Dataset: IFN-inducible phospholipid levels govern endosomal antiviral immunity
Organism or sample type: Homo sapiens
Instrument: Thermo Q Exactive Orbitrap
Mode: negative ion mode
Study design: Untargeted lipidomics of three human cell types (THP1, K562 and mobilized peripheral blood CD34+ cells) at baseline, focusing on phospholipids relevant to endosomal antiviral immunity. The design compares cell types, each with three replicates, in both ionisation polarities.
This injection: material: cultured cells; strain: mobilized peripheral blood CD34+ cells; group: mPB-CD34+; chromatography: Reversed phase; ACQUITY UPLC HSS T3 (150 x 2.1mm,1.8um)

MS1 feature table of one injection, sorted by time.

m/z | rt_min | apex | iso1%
467.412 | 12.20 | 1.1e4 | -
395.132 | 12.20 | 1.0e4 | -
987.794 | 12.20 | 9.8e3 | -
448.139 | 12.20 | 9.2e3 | -
555.223 | 12.23 | 3.3e4 | -
708.530 | 12.23 | 3.2e4 | -
328.185 | 12.23 | 1.5e4 | -
761.385 | 12.23 | 1.5e4 | -
874.709 | 12.23 | 1.1e4 | -
935.731 | 12.23 | 9.1e3 | -
447.352 | 12.23 | 8.7e3 | -
639.487 | 12.25 | 2.6e4 | -
698.444 | 12.25 | 2.4e4 | -
411.167 | 12.25 | 2.1e4 | -
860.642 | 12.25 | 2.0e4 | -
800.549 | 12.25 | 2.0e4 | -
397.149 | 12.25 | 2.0e4 | -
778.600 | 12.25 | 2.0e4 | -
742.579 | 12.25 | 1.7e4 | -
774.604 | 12.25 | 1.6e4 | -
596.375 | 12.25 | 1.4e4 | -
1465.973 | 12.25 | 1.2e4 | -
311.189 | 12.27 | 8.9e3 | -
365.344 | 12.30 | 2.4e4 | -
902.596 | 12.30 | 1.7e4 | 69
701.346 | 12.30 | 1.2e4 | -
1280.002 | 12.30 | 1.0e4 | -
353.202 | 12.30 | 9.8e3 | -
374.881 | 12.30 | 8.4e3 | -
792.615 | 12.32 | 2.8e4 | -
412.122 | 12.32 | 1.5e4 | -
563.401 | 12.32 | 1.4e4 | -
876.580 | 12.32 | 1.2e4 | -
240.871 | 12.32 | 1.1e4 | -
521.329 | 12.32 | 1.0e4 | -
173.082 | 12.32 | 8.7e3 | -
637.592 | 12.34 | 3.1e4 | 51
595.373 | 12.34 | 2.7e4 | -
846.684 | 12.34 | 1.9e4 | -
876.675 | 12.34 | 1.4e4 | -
478.151 | 12.34 | 1.0e4 | -
533.408 | 12.34 | 9.6e3 | -
245.905 | 12.34 | 8.6e3 | -
721.454 | 12.37 | 3.3e4 | -
494.361 | 12.37 | 2.7e4 | -
679.406 | 12.37 | 2.5e4 | -
685.428 | 12.37 | 1.8e4 | -
651.607 | 12.37 | 1.5e4 | -
422.081 | 12.37 | 1.2e4 | -
820.596 | 12.37 | 1.0e4 | -
159.102 | 12.37 | 9.3e3 | -
726.548 | 12.37 | 9.0e3 | -
824.620 | 12.39 | 3.2e4 | -
638.422 | 12.39 | 2.1e4 | -
788.525 | 12.39 | 1.7e4 | -
619.464 | 12.39 | 1.6e4 | -
797.514 | 12.39 | 1.2e4 | -
426.138 | 12.39 | 1.2e4 | -
437.109 | 12.39 | 1.0e4 | -
447.136 | 12.41 | 3.2e4 | -
162.939 | 12.41 | 1.2e4 | -
703.417 | 12.41 | 1.0e4 | -
996.671 | 12.41 | 9.5e3 | -
722.456 | 12.44 | 1.9e4 | -
801.550 | 12.44 | 1.2e4 | -
316.922 | 12.44 | 1.1e4 | -
1014.681 | 12.44 | 1.0e4 | -
607.367 | 12.44 | 9.1e3 | -
754.580 | 12.44 | 8.6e3 | -
765.586 | 12.46 | 1.3e4 | -
222.875 | 12.46 | 1.2e4 | -
756.467 | 12.46 | 9.3e3 | -
651.342 | 12.46 | 8.8e3 | -
894.658 | 12.48 | 2.4e4 | -
212.006 | 12.48 | 2.2e4 | -
760.623 | 12.48 | 1.6e4 | -
283.139 | 12.48 | 1.4e4 | -
266.152 | 12.48 | 1.1e4 | -
920.604 | 12.48 | 1.0e4 | -
316.891 | 12.48 | 9.1e3 | -
919.603 | 12.48 | 9.0e3 | -
743.394 | 12.51 | 1.8e4 | -
1205.964 | 12.51 | 1.7e4 | -
825.621 | 12.51 | 1.4e4 | -
645.534 | 12.51 | 1.2e4 | -
1305.958 | 12.51 | 1.2e4 | -
578.215 | 12.51 | 1.0e4 | -
455.252 | 12.51 | 8.8e3 | -
516.395 | 12.53 | 1.1e4 | -
453.306 | 12.53 | 1.1e4 | -
492.167 | 12.53 | 1.0e4 | -
448.139 | 12.53 | 8.7e3 | -
874.710 | 12.55 | 1.4e4 | -
402.133 | 12.55 | 1.3e4 | -
279.165 | 12.55 | 1.3e4 | -
479.485 | 12.55 | 1.2e4 | -
240.925 | 12.55 | 1.1e4 | -
422.081 | 12.55 | 1.1e4 | -
938.636 | 12.55 | 1.0e4 | -
987.794 | 12.55 | 9.5e3 | -
